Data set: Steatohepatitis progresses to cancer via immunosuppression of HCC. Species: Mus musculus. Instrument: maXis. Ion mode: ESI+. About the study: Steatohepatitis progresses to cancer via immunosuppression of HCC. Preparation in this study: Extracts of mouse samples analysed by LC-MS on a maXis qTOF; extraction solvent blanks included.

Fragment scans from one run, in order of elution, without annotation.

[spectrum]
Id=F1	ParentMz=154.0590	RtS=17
[107.0813, 11]
[109.0388, 14]
[110.0668, 33]
[130.0179, 13]
[136.0495, 100]
[137.0515, 20]
[146.0344, 10]
[147.1130, 11]
[154.0563, 75]

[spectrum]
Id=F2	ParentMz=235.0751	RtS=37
[128.0547, 69]
[146.0560, 11]
[172.0776, 12]
[174.0567, 33]
[175.0365, 14]
[191.0429, 13]
[191.0819, 17]
[217.0772, 14]
[218.0488, 15]
[235.0756, 100]

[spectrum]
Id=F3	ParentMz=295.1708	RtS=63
[84.0807, 34]
[129.1026, 34]
[130.0679, 18]
[145.0635, 36]
[152.0418, 22]
[165.0613, 16]
[174.0613, 32]
[202.0818, 17]
[276.0886, 17]
[295.1716, 100]

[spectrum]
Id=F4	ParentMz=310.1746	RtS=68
[147.0768, 39]
[147.1079, 36]
[157.1249, 16]
[175.0724, 68]
[179.1801, 19]
[186.0986, 22]
[247.2371, 15]
[292.1269, 18]
[293.1102, 21]
[310.1765, 100]

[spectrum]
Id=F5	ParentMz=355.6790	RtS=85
[129.0642, 14]
[129.1033, 27]
[178.0853, 18]
[223.1069, 100]
[224.1084, 16]
[251.1035, 16]
[263.2313, 19]
[265.2514, 28]
[340.1504, 14]
[347.1608, 19]

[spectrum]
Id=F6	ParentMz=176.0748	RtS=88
[84.0816, 33]
[91.0542, 10]
[115.0198, 11]
[116.0736, 9]
[139.0184, 11]
[144.0648, 11]
[147.0912, 21]
[152.0470, 13]
[154.9612, 14]
[176.0737, 100]

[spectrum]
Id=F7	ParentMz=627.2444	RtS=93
[167.0374, 22]
[168.0656, 18]
[186.0769, 21]
[196.0624, 16]
[197.0458, 19]
[204.0869, 53]
[256.0782, 15]
[274.0914, 100]
[292.1060, 33]
[316.1223, 14]

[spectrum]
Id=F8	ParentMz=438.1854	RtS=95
[126.0539, 25]
[138.0578, 22]
[167.0321, 23]
[186.0744, 54]
[204.0871, 100]
[219.1334, 49]
[274.0921, 80]
[292.1003, 48]
[366.1429, 38]
[422.2125, 29]

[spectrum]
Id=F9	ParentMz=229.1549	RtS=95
[86.0979, 22]
[87.0952, 13]
[110.0678, 18]
[132.1020, 13]
[154.0155, 18]
[170.0599, 15]
[204.9644, 26]
[208.7878, 16]
[212.0912, 36]
[229.1576, 100]

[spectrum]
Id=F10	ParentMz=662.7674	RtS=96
[121.0289, 14]
[167.0329, 12]
[186.0768, 14]
[197.0470, 15]
[204.0872, 17]
[215.0558, 12]
[274.0928, 100]
[275.0957, 12]
[292.1036, 41]
[377.2043, 13]

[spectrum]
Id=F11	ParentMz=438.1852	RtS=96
[126.0544, 62]
[186.0765, 76]
[204.0880, 100]
[219.1344, 37]
[233.1500, 65]
[274.0923, 93]
[292.1011, 39]
[366.1398, 36]
[422.2097, 31]
[436.2328, 38]

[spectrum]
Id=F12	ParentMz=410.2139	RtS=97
[105.0683, 12]
[129.1007, 10]
[136.0616, 100]
[147.1125, 14]
[181.0666, 11]
[216.1009, 35]
[345.1421, 20]
[401.7042, 38]
[402.1981, 15]
[410.2149, 95]

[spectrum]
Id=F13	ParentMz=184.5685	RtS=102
[130.0670, 26]
[132.0791, 38]
[145.0717, 26]
[147.0925, 25]
[158.0634, 20]
[160.0413, 100]
[164.0713, 41]
[174.0991, 22]
[175.0864, 85]
[176.0558, 31]

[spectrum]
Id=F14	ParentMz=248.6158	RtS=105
[84.0802, 100]
[87.0265, 33]
[115.0200, 27]
[129.1031, 42]
[130.0674, 21]
[160.0448, 50]
[161.0484, 20]
[197.0887, 16]
[201.1144, 17]
[217.1325, 24]

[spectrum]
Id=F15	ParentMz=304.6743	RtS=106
[110.0724, 10]
[119.0499, 21]
[130.0846, 11]
[136.0752, 100]
[147.0460, 16]
[147.1131, 19]
[159.1097, 11]
[186.0880, 25]
[303.1385, 11]
[304.6737, 82]

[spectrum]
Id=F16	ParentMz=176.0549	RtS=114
[87.0251, 22]
[114.0377, 22]
[114.0621, 26]
[132.0809, 100]
[136.0584, 47]
[147.0903, 30]
[153.0519, 53]
[158.0576, 24]
[159.0636, 34]
[160.0433, 48]

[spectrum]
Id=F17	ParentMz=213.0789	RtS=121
[87.0254, 49]
[106.0662, 56]
[115.0215, 40]
[133.0338, 37]
[157.0768, 31]
[160.0435, 100]
[163.0854, 95]
[190.0778, 28]
[191.0824, 29]
[196.0841, 31]

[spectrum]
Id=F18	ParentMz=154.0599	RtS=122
[75.0263, 39]
[87.0242, 52]
[91.0558, 32]
[99.0443, 52]
[114.0630, 100]
[121.0102, 92]
[131.0542, 83]
[137.0690, 43]
[147.0921, 79]
[154.0612, 39]

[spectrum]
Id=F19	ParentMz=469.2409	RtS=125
[117.0654, 16]
[120.0802, 18]
[145.0608, 39]
[147.1128, 18]
[202.0841, 20]
[246.1786, 9]
[289.1139, 9]
[431.2595, 21]
[460.2362, 13]
[469.2411, 100]

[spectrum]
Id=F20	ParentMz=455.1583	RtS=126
[106.0645, 36]
[160.0435, 24]
[191.0817, 24]
[193.1061, 12]
[201.0661, 13]
[261.0857, 11]
[278.1161, 14]
[296.1226, 100]
[333.0931, 34]
[455.1600, 29]

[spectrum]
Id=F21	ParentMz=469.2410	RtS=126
[117.0667, 9]
[120.0800, 15]
[145.0616, 29]
[147.1137, 9]
[202.0809, 12]
[397.2159, 9]
[431.2587, 20]
[460.2357, 15]
[460.7397, 9]
[469.2405, 100]

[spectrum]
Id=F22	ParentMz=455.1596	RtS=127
[106.0652, 25]
[160.0439, 15]
[173.0723, 12]
[191.0833, 10]
[201.0665, 11]
[259.0724, 13]
[261.0878, 11]
[296.1250, 100]
[333.0917, 27]
[455.1601, 30]

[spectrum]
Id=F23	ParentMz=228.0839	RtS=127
[91.0530, 8]
[106.0642, 41]
[114.0373, 31]
[118.0662, 13]
[130.0632, 7]
[130.0930, 6]
[133.0326, 7]
[160.0421, 100]
[191.0807, 18]
[206.1111, 7]

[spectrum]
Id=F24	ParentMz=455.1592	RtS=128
[106.0643, 62]
[160.0425, 34]
[174.0561, 33]
[191.0864, 34]
[215.1398, 44]
[259.0718, 59]
[279.0999, 32]
[296.1250, 100]
[333.0856, 44]
[455.1576, 43]

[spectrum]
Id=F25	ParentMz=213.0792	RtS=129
[106.0646, 55]
[107.0661, 8]
[114.0366, 31]
[116.0340, 9]
[118.0643, 18]
[120.0775, 8]
[146.0592, 20]
[160.0437, 100]
[161.0489, 13]
[203.0825, 10]

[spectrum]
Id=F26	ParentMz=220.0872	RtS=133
[87.0264, 34]
[106.0655, 51]
[115.0210, 56]
[157.0757, 22]
[160.0430, 100]
[177.1023, 51]
[197.0855, 20]
[205.0980, 30]
[209.0923, 19]
[220.0875, 18]

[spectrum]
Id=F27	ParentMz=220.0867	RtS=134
[87.0262, 41]
[106.0650, 55]
[115.0211, 53]
[157.0764, 27]
[160.0429, 100]
[175.0878, 25]
[177.1027, 78]
[205.0970, 43]
[209.0920, 45]
[220.0874, 26]

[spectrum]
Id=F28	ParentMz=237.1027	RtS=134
[110.0665, 35]
[115.0579, 15]
[133.0847, 21]
[147.0904, 18]
[156.0776, 57]
[157.0747, 21]
[160.0414, 23]
[170.0596, 100]
[207.1213, 22]
[229.0932, 16]

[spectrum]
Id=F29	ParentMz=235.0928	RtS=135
[87.0275, 13]
[106.0659, 29]
[115.0211, 26]
[160.0428, 100]
[162.0891, 10]
[165.0620, 11]
[170.0588, 36]
[207.1101, 25]
[209.0929, 28]
[212.0944, 14]

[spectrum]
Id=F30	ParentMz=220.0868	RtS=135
[87.0262, 50]
[106.0651, 86]
[115.0216, 47]
[160.0435, 100]
[175.0865, 21]
[177.1019, 65]
[180.0892, 20]
[205.0988, 27]
[209.0903, 30]
[220.0885, 20]

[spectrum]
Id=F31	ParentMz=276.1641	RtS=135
[86.0959, 31]
[120.0805, 63]
[129.1006, 19]
[130.0885, 20]
[144.0793, 18]
[147.1152, 29]
[171.1178, 15]
[207.1125, 100]
[208.1166, 22]
[235.1079, 21]

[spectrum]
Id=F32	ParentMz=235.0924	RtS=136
[106.0640, 84]
[115.0211, 97]
[132.0801, 53]
[156.0782, 44]
[157.0757, 46]
[160.0443, 94]
[170.0612, 100]
[175.0892, 42]
[207.1153, 87]
[209.0914, 56]

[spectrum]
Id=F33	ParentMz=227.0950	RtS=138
[87.0265, 64]
[106.0659, 77]
[115.0228, 66]
[132.0807, 60]
[157.0757, 40]
[161.0815, 45]
[175.0874, 39]
[192.1111, 61]
[204.0907, 55]
[227.0936, 100]

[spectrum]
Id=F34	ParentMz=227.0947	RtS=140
[87.0254, 36]
[106.0643, 31]
[115.0192, 19]
[133.0318, 23]
[147.0938, 28]
[174.1039, 19]
[175.0887, 36]
[192.1152, 46]
[204.0909, 36]
[227.0951, 100]

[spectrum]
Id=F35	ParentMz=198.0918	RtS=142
[87.0262, 94]
[106.0641, 72]
[115.0208, 70]
[116.0710, 49]
[132.0799, 49]
[157.0763, 55]
[160.0424, 36]
[175.0894, 64]
[177.1037, 45]
[198.0895, 100]

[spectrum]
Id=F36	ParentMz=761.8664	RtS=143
[116.0691, 23]
[126.0552, 29]
[167.0361, 22]
[186.0763, 34]
[204.0858, 50]
[274.0920, 100]
[292.1025, 65]
[535.2957, 30]
[535.7935, 23]
[657.2385, 22]

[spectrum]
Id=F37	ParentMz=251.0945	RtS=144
[87.0268, 43]
[106.0661, 92]
[114.0372, 33]
[115.0212, 78]
[133.0355, 26]
[134.0574, 20]
[160.0417, 100]
[194.0983, 58]
[222.0903, 80]
[223.0989, 31]

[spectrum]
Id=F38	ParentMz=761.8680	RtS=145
[126.0568, 13]
[186.0763, 16]
[197.0458, 18]
[204.0864, 44]
[274.0926, 100]
[292.1027, 63]
[495.1838, 15]
[535.2954, 33]
[657.2372, 17]
[751.4267, 13]

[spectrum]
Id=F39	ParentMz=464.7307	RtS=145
[86.0944, 30]
[136.0762, 100]
[137.0748, 12]
[175.1212, 24]
[193.0983, 56]
[221.0900, 25]
[334.1770, 16]
[338.1784, 16]
[354.6845, 32]
[464.7330, 30]

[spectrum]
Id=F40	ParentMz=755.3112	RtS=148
[167.0358, 19]
[197.0428, 19]
[204.0886, 29]
[229.1550, 67]
[274.0918, 100]
[275.0930, 16]
[292.1018, 79]
[293.1049, 15]
[529.2440, 17]
[562.2916, 17]

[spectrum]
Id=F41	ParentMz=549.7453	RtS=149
[116.0696, 9]
[129.1015, 11]
[157.0606, 11]
[159.0900, 12]
[189.0869, 28]
[217.0815, 26]
[360.1943, 18]
[441.7074, 9]
[546.7980, 10]
[549.7465, 100]

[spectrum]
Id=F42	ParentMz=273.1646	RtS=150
[86.0938, 38]
[116.0701, 12]
[130.0629, 21]
[132.0796, 34]
[142.0680, 14]
[159.0925, 87]
[170.0599, 100]
[175.1186, 49]
[265.1547, 57]
[271.1865, 15]

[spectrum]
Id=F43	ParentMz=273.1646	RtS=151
[86.0972, 26]
[132.0824, 67]
[142.0688, 17]
[158.0952, 21]
[159.0924, 100]
[160.0413, 22]
[170.0601, 93]
[175.1188, 58]
[183.1137, 15]
[265.1532, 88]

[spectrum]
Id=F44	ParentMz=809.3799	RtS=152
[202.0843, 17]
[229.1186, 14]
[271.1064, 12]
[289.1157, 12]
[342.1461, 19]
[360.1519, 13]
[450.2303, 15]
[489.2087, 12]
[546.2314, 12]
[809.3805, 100]

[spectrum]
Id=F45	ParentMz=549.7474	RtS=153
[120.0816, 13]
[129.1021, 10]
[159.0932, 10]
[171.0778, 10]
[189.0876, 42]
[217.0822, 35]
[294.1803, 11]
[495.2616, 16]
[541.2346, 11]
[549.7471, 100]

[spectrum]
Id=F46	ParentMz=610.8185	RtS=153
[136.0755, 9]
[186.0872, 7]
[201.1260, 5]
[204.1344, 13]
[292.1303, 6]
[301.1153, 8]
[386.2026, 5]
[414.1985, 10]
[516.3083, 5]
[610.8195, 100]

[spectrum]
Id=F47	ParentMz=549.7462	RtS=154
[144.0638, 7]
[154.0482, 8]
[159.0926, 11]
[189.0888, 21]
[217.0830, 31]
[294.1819, 10]
[441.7071, 8]
[495.2545, 8]
[541.2382, 19]
[549.7489, 100]

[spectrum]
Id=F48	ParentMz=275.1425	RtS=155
[84.0823, 4]
[115.0541, 4]
[128.0526, 20]
[132.0801, 9]
[159.0916, 10]
[170.0611, 6]
[174.0599, 19]
[175.1167, 5]
[265.1536, 12]
[275.1430, 100]

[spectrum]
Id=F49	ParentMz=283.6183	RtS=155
[116.0695, 28]
[160.0433, 100]
[161.0486, 11]
[191.0782, 7]
[197.0683, 8]
[199.1032, 15]
[217.1190, 10]
[238.1045, 8]
[247.1078, 11]
[274.1392, 11]

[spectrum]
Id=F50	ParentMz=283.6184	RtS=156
[87.0255, 9]
[96.0439, 7]
[106.0660, 10]
[114.0375, 15]
[116.0713, 61]
[160.0433, 100]
[161.0467, 10]
[191.0859, 6]
[246.1228, 7]
[247.1116, 7]

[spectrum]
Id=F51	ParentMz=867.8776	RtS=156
[167.0351, 14]
[181.1004, 18]
[256.0805, 13]
[274.0932, 100]
[275.0954, 14]
[292.1047, 100]
[426.2333, 13]
[536.3044, 16]
[545.2933, 32]
[787.4277, 31]

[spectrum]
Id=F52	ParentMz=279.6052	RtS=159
[106.0652, 30]
[114.0366, 16]
[120.0798, 21]
[133.0312, 15]
[146.0647, 13]
[160.0422, 100]
[191.0837, 38]
[235.1004, 16]
[249.1011, 21]
[251.1212, 14]

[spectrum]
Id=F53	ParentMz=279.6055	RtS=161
[106.0644, 100]
[118.0627, 31]
[146.0625, 23]
[160.0436, 99]
[183.0779, 28]
[191.0825, 30]
[196.0779, 23]
[209.0850, 33]
[249.0981, 57]
[251.1167, 23]

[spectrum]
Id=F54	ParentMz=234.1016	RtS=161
[87.0263, 41]
[106.0639, 61]
[114.0380, 18]
[115.0202, 26]
[133.0328, 17]
[157.0712, 19]
[160.0435, 100]
[175.0866, 21]
[205.1322, 57]
[209.0938, 37]

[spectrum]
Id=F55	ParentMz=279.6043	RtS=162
[86.0942, 14]
[106.0645, 41]
[118.0641, 16]
[120.0824, 15]
[146.0597, 18]
[160.0415, 100]
[164.0888, 15]
[191.0828, 29]
[249.0945, 20]
[251.1174, 29]

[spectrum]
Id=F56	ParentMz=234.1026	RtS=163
[87.0267, 41]
[106.0642, 63]
[115.0211, 17]
[157.0717, 17]
[160.0425, 100]
[185.0995, 15]
[192.1124, 40]
[205.1339, 19]
[209.0941, 30]
[217.1046, 15]

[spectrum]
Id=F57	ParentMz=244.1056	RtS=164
[106.0680, 17]
[121.0167, 16]
[133.0303, 24]
[135.0326, 16]
[136.0768, 100]
[137.0793, 21]
[157.0778, 36]
[192.1146, 26]
[233.0917, 18]
[244.1053, 31]

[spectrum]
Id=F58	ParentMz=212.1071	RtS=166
[87.0268, 64]
[106.0648, 66]
[115.0225, 100]
[132.0795, 39]
[157.0771, 36]
[175.0971, 38]
[189.1054, 70]
[192.1154, 26]
[205.1335, 53]
[212.1053, 85]

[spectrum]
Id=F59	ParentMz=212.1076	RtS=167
[87.0264, 54]
[106.0646, 55]
[115.0214, 46]
[115.0537, 26]
[132.0793, 36]
[157.0802, 26]
[192.1148, 50]
[195.1148, 35]
[205.1361, 33]
[212.1045, 100]

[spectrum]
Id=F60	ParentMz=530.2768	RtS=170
[189.0858, 18]
[199.1091, 13]
[213.1240, 16]
[217.0817, 14]
[227.1087, 10]
[422.2417, 100]
[422.7413, 34]
[423.2455, 13]
[518.3120, 15]
[530.2776, 21]

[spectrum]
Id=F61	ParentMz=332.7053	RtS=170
[86.0957, 100]
[120.0802, 26]
[129.1030, 13]
[147.1151, 16]
[173.1305, 24]
[201.1243, 18]
[207.1140, 30]
[292.1308, 30]
[317.2207, 14]
[332.7060, 61]

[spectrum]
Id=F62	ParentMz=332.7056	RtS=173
[86.0959, 100]
[120.0798, 18]
[130.0861, 18]
[147.1136, 12]
[201.1238, 18]
[207.1130, 27]
[235.1060, 11]
[292.1297, 14]
[317.2174, 10]
[332.7054, 59]

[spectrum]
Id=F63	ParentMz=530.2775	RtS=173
[189.0867, 14]
[199.1068, 9]
[213.1250, 25]
[217.0818, 24]
[227.0984, 11]
[422.2415, 100]
[422.7438, 36]
[423.2450, 9]
[518.3159, 17]
[530.2739, 40]

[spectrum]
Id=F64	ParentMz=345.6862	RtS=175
[104.0529, 8]
[114.0376, 31]
[116.0700, 39]
[129.1026, 15]
[142.0318, 6]
[160.0430, 100]
[191.0794, 10]
[199.1821, 8]
[227.1758, 18]
[274.1585, 7]

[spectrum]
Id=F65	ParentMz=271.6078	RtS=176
[106.0647, 61]
[114.0366, 21]
[116.0677, 6]
[148.0763, 16]
[160.0428, 100]
[162.0413, 7]
[176.0740, 10]
[193.0969, 38]
[201.0596, 9]
[250.1213, 10]

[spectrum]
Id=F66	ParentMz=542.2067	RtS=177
[106.0647, 57]
[148.0762, 41]
[160.0426, 33]
[193.0987, 50]
[333.0907, 57]
[334.1121, 33]
[383.1729, 100]
[384.1741, 28]
[393.1568, 26]
[542.2089, 52]

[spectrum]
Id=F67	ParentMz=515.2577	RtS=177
[104.0517, 13]
[120.0810, 24]
[160.0416, 9]
[206.1029, 15]
[207.1166, 11]
[251.1202, 45]
[279.1154, 28]
[349.2036, 9]
[446.2661, 20]
[515.2568, 100]

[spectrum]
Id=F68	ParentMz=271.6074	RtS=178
[106.0652, 56]
[114.0372, 18]
[116.0744, 6]
[148.0739, 9]
[160.0420, 100]
[161.0464, 9]
[191.0812, 11]
[193.0979, 43]
[194.1003, 10]
[222.0910, 6]

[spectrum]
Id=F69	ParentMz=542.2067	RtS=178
[106.0643, 48]
[120.0816, 24]
[160.0439, 42]
[193.0974, 50]
[201.0656, 31]
[222.0915, 18]
[259.0699, 19]
[333.0882, 60]
[383.1697, 100]
[542.2005, 46]

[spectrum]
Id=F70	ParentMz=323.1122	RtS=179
[106.0646, 47]
[114.0375, 30]
[146.0280, 17]
[150.0582, 10]
[160.0423, 100]
[161.0457, 19]
[162.0396, 14]
[279.0791, 14]
[296.1026, 34]
[297.1056, 13]

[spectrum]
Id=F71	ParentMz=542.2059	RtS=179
[106.0652, 42]
[120.0796, 24]
[148.0771, 29]
[160.0428, 43]
[193.0978, 73]
[201.0638, 19]
[259.0695, 25]
[333.0903, 60]
[383.1710, 100]
[542.2068, 74]

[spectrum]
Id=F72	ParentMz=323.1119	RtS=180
[106.0657, 33]
[114.0374, 14]
[146.0245, 12]
[160.0428, 100]
[173.0713, 7]
[279.0796, 9]
[296.1052, 21]
[297.1121, 8]
[321.2045, 8]
[323.1133, 13]

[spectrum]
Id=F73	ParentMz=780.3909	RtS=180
[189.0897, 14]
[199.1068, 17]
[227.1029, 35]
[326.1673, 12]
[578.2966, 10]
[672.3521, 17]
[672.8527, 12]
[743.3780, 13]
[772.3939, 10]
[780.3893, 100]

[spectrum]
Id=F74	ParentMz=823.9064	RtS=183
[102.0551, 7]
[199.1093, 13]
[227.1035, 43]
[286.1034, 14]
[292.1011, 8]
[326.1718, 19]
[569.2813, 8]
[578.2885, 8]
[772.3929, 8]
[823.9068, 100]

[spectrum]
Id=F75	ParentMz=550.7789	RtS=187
[120.0831, 76]
[136.0762, 52]
[160.0444, 39]
[173.0934, 78]
[244.1298, 52]
[542.2554, 35]
[547.2961, 43]
[548.2921, 44]
[549.2721, 89]
[550.7869, 100]

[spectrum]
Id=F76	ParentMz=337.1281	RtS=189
[106.0650, 25]
[147.1158, 30]
[160.0411, 100]
[163.1128, 21]
[173.0723, 23]
[175.1113, 26]
[193.1171, 27]
[300.1270, 25]
[318.1342, 32]
[324.1374, 58]

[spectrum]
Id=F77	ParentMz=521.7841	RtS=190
[86.0972, 15]
[120.0800, 30]
[136.0756, 89]
[217.1348, 12]
[233.1273, 14]
[249.1590, 45]
[277.1528, 38]
[390.2417, 10]
[506.2536, 10]
[521.7825, 100]

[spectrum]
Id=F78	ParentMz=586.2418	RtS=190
[120.0825, 43]
[160.0413, 42]
[205.0966, 31]
[213.1246, 32]
[302.1030, 30]
[305.1363, 100]
[519.1926, 30]
[540.1984, 46]
[583.3896, 33]
[586.2343, 39]

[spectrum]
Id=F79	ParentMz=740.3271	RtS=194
[120.0831, 11]
[177.1034, 12]
[189.0884, 31]
[217.0830, 20]
[274.1039, 40]
[275.1057, 14]
[393.1785, 17]
[421.1709, 17]
[552.2107, 17]
[740.3290, 100]

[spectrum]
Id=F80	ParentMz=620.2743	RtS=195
[120.0809, 17]
[160.0429, 14]
[186.0929, 16]
[201.1045, 58]
[229.1020, 76]
[231.1110, 16]
[249.1230, 27]
[344.1615, 69]
[374.1746, 22]
[620.2761, 100]

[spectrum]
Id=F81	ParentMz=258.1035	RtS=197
[87.0273, 27]
[106.0647, 67]
[120.0812, 100]
[160.0415, 56]
[165.1017, 12]
[192.1125, 18]
[209.0914, 26]
[235.1005, 16]
[253.1329, 27]
[254.1440, 13]

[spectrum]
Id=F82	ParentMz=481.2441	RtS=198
[109.0654, 9]
[160.0433, 14]
[215.1413, 8]
[269.1898, 14]
[287.2027, 41]
[305.1722, 12]
[305.2120, 100]
[306.2137, 31]
[479.2719, 8]
[481.2479, 78]

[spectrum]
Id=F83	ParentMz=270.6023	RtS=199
[87.0280, 42]
[106.0650, 23]
[114.0391, 23]
[116.0278, 38]
[157.0766, 33]
[160.0438, 100]
[175.0640, 25]
[200.0359, 18]
[217.0616, 23]
[251.1214, 21]

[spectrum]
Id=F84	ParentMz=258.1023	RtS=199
[87.0262, 22]
[106.0645, 43]
[115.0203, 30]
[120.0807, 74]
[133.0312, 11]
[160.0430, 100]
[209.0939, 16]
[232.1015, 11]
[253.1332, 55]
[258.1049, 16]

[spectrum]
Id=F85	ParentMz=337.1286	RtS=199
[106.0635, 12]
[114.0367, 23]
[157.0768, 13]
[160.0423, 100]
[174.0599, 16]
[191.0845, 20]
[201.0692, 21]
[324.1400, 40]
[333.0872, 23]
[337.1296, 26]

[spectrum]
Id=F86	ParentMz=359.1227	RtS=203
[106.0647, 26]
[114.0375, 12]
[160.0427, 100]
[161.0455, 8]
[174.0585, 10]
[191.0845, 7]
[201.0661, 8]
[324.1357, 28]
[333.0903, 24]
[337.1277, 11]

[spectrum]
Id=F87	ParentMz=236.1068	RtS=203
[87.0242, 45]
[106.0638, 51]
[115.0217, 54]
[120.0804, 100]
[132.0830, 19]
[147.0924, 31]
[170.0957, 20]
[209.0750, 23]
[213.1018, 22]
[236.1068, 59]

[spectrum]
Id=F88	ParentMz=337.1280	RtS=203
[106.0657, 31]
[115.0217, 12]
[160.0418, 100]
[161.0488, 18]
[174.0574, 15]
[201.0641, 10]
[307.1080, 14]
[324.1366, 26]
[333.0909, 19]
[337.1271, 11]

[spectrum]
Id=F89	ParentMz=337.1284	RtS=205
[87.0264, 11]
[106.0645, 36]
[114.0372, 19]
[128.0526, 12]
[160.0425, 100]
[174.0588, 18]
[201.0673, 16]
[324.1392, 33]
[333.0899, 25]
[337.1290, 23]

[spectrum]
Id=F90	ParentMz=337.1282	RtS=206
[106.0656, 30]
[114.0365, 11]
[115.0210, 10]
[160.0429, 100]
[174.0583, 15]
[191.0845, 8]
[201.0655, 11]
[324.1382, 37]
[333.0909, 29]
[337.1282, 23]

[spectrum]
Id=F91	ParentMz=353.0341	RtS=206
[116.0318, 6]
[119.0508, 10]
[123.0408, 7]
[147.0442, 45]
[153.0199, 57]
[161.0509, 9]
[273.0759, 90]
[274.0826, 14]
[306.1113, 8]
[353.0320, 100]

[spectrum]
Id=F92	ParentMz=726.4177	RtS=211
[155.0803, 16]
[183.1515, 15]
[229.1345, 7]
[247.1368, 7]
[252.1343, 11]
[337.2224, 18]
[365.2187, 32]
[366.2231, 11]
[480.2812, 32]
[726.4194, 100]

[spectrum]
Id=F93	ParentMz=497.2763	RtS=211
[160.0415, 25]
[183.1483, 29]
[189.0870, 40]
[204.1423, 21]
[211.1494, 16]
[342.1855, 19]
[403.2387, 100]
[403.7450, 27]
[480.2795, 20]
[497.2788, 56]

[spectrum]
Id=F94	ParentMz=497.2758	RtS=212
[160.0432, 46]
[189.0870, 44]
[204.1367, 20]
[337.1255, 20]
[392.2042, 20]
[403.2325, 100]
[403.7362, 51]
[481.2844, 24]
[488.7778, 35]
[497.2730, 57]

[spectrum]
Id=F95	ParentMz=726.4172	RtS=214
[155.0814, 22]
[183.1486, 17]
[229.1320, 9]
[245.1271, 9]
[247.1441, 9]
[252.1365, 8]
[337.2254, 21]
[365.2168, 36]
[480.2832, 30]
[726.4182, 100]

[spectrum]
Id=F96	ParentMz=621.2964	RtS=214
[148.0051, 43]
[217.1188, 100]
[395.2635, 23]
[484.2414, 13]
[485.2567, 13]
[502.2581, 52]
[520.2673, 93]
[521.2783, 35]
[538.2883, 29]
[621.2931, 12]

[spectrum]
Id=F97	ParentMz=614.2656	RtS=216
[148.0041, 42]
[337.2549, 34]
[395.2562, 36]
[462.2654, 100]
[463.2737, 39]
[498.2921, 54]
[502.2558, 39]
[520.2693, 80]
[536.2393, 72]
[537.2421, 29]

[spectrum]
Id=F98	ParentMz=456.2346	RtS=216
[116.0696, 100]
[154.1308, 7]
[182.1226, 8]
[187.1469, 6]
[214.1079, 6]
[313.1716, 12]
[341.1717, 50]
[342.1721, 11]
[360.1933, 6]
[456.2305, 8]

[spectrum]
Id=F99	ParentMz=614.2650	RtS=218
[148.0059, 32]
[337.2527, 65]
[462.2686, 100]
[463.2702, 30]
[484.2465, 29]
[498.2861, 50]
[500.2149, 27]
[520.2697, 92]
[536.2358, 67]
[537.2450, 29]

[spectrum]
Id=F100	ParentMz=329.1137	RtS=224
[145.1046, 46]
[171.1116, 61]
[202.1228, 55]
[229.1337, 45]
[251.0450, 66]
[269.1279, 100]
[278.1310, 82]
[289.1322, 85]
[295.0570, 43]
[311.2903, 51]

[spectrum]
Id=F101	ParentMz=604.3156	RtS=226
[120.0815, 9]
[217.1345, 28]
[229.1061, 10]
[229.1528, 40]
[245.1288, 16]
[337.2592, 10]
[462.2619, 15]
[480.2814, 13]
[498.2902, 10]
[604.3142, 100]

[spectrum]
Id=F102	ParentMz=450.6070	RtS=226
[106.0652, 29]
[122.0278, 14]
[160.0430, 100]
[162.0359, 23]
[190.1199, 16]
[191.0863, 19]
[235.0801, 14]
[309.1999, 14]
[333.0983, 27]
[388.2027, 15]

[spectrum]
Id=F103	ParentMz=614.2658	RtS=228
[229.1567, 78]
[337.2500, 34]
[462.2682, 100]
[463.2742, 31]
[484.2462, 33]
[498.2870, 41]
[520.2647, 85]
[536.2365, 49]
[611.8550, 50]
[612.3493, 34]

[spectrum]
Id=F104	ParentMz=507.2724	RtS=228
[116.0713, 4]
[125.0707, 4]
[126.0217, 10]
[160.0457, 8]
[175.1501, 6]
[185.1336, 5]
[221.1557, 8]
[346.1732, 5]
[382.2604, 19]
[507.2750, 100]

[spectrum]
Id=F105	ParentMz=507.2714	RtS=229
[199.1489, 9]
[209.1328, 42]
[213.1266, 7]
[221.1534, 10]
[333.2195, 15]
[351.2294, 7]
[382.2604, 15]
[476.2491, 14]
[505.2000, 7]
[507.2744, 100]

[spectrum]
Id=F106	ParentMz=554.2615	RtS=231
[185.1310, 28]
[209.1291, 42]
[319.2437, 26]
[333.2197, 27]
[462.2696, 100]
[463.2635, 39]
[476.2505, 31]
[480.2770, 67]
[498.2879, 35]
[512.2701, 50]

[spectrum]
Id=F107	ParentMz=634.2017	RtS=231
[160.0413, 4]
[500.2140, 8]
[518.2192, 12]
[519.2239, 5]
[536.2355, 100]
[537.2377, 24]
[538.2417, 8]
[539.2311, 4]
[554.2467, 10]
[555.2506, 7]

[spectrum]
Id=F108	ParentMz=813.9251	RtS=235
[126.0221, 28]
[337.2540, 26]
[462.2672, 100]
[463.2713, 32]
[480.2771, 88]
[481.2824, 22]
[482.2775, 12]
[498.2882, 46]
[499.2972, 14]
[516.2966, 12]

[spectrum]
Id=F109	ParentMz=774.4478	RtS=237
[126.0212, 22]
[337.2536, 26]
[355.2617, 15]
[462.2663, 38]
[463.2632, 12]
[480.2766, 100]
[481.2814, 32]
[482.2766, 14]
[498.2866, 25]
[516.2990, 14]

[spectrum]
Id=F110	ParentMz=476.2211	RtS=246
[126.0223, 7]
[164.0380, 11]
[213.1239, 100]
[214.1328, 16]
[249.1673, 9]
[267.1802, 6]
[369.1966, 6]
[451.1630, 6]
[462.2694, 7]
[474.3481, 6]

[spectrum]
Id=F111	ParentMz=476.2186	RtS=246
[117.0358, 10]
[122.0267, 9]
[160.0429, 10]
[164.0393, 15]
[211.1094, 8]
[213.1237, 100]
[249.1631, 9]
[267.1750, 18]
[451.1646, 9]
[476.2173, 9]

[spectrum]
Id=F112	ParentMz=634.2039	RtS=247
[462.2643, 7]
[464.2686, 6]
[500.2096, 13]
[518.2156, 5]
[536.2349, 100]
[537.2363, 32]
[538.2373, 14]
[539.2309, 7]
[554.2392, 16]
[555.2439, 6]

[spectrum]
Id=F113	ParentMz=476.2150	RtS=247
[116.0694, 7]
[126.0259, 7]
[160.0424, 11]
[164.0376, 25]
[177.1306, 7]
[213.1236, 100]
[214.1295, 13]
[267.1747, 33]
[268.1851, 9]
[476.2096, 10]

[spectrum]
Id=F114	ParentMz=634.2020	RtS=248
[142.1213, 7]
[500.2058, 11]
[518.2209, 9]
[534.2090, 10]
[536.2349, 100]
[537.2301, 31]
[538.2306, 8]
[554.2446, 7]
[555.2449, 7]
[632.2735, 7]

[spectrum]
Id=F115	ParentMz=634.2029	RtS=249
[126.0256, 6]
[150.0636, 6]
[160.0430, 5]
[299.1452, 6]
[500.2152, 15]
[518.2306, 11]
[536.2354, 100]
[537.2411, 24]
[538.2321, 10]
[554.2495, 14]

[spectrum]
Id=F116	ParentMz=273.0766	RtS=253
[76.0015, 3]
[84.0913, 4]
[106.0646, 4]
[147.0462, 6]
[147.1148, 3]
[153.0187, 30]
[231.0634, 6]
[232.1631, 3]
[235.1281, 5]
[273.0789, 100]

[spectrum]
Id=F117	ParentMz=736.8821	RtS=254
[209.1394, 9]
[213.1256, 12]
[229.1547, 100]
[237.1270, 9]
[319.2292, 8]
[333.1566, 11]
[379.1877, 9]
[461.2094, 10]
[536.2469, 11]
[736.8795, 24]

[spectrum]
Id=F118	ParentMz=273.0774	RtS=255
[83.0507, 6]
[119.0488, 6]
[120.0802, 6]
[147.0436, 13]
[153.0178, 41]
[163.0720, 6]
[223.1167, 7]
[230.0435, 6]
[252.1136, 7]
[273.0770, 100]
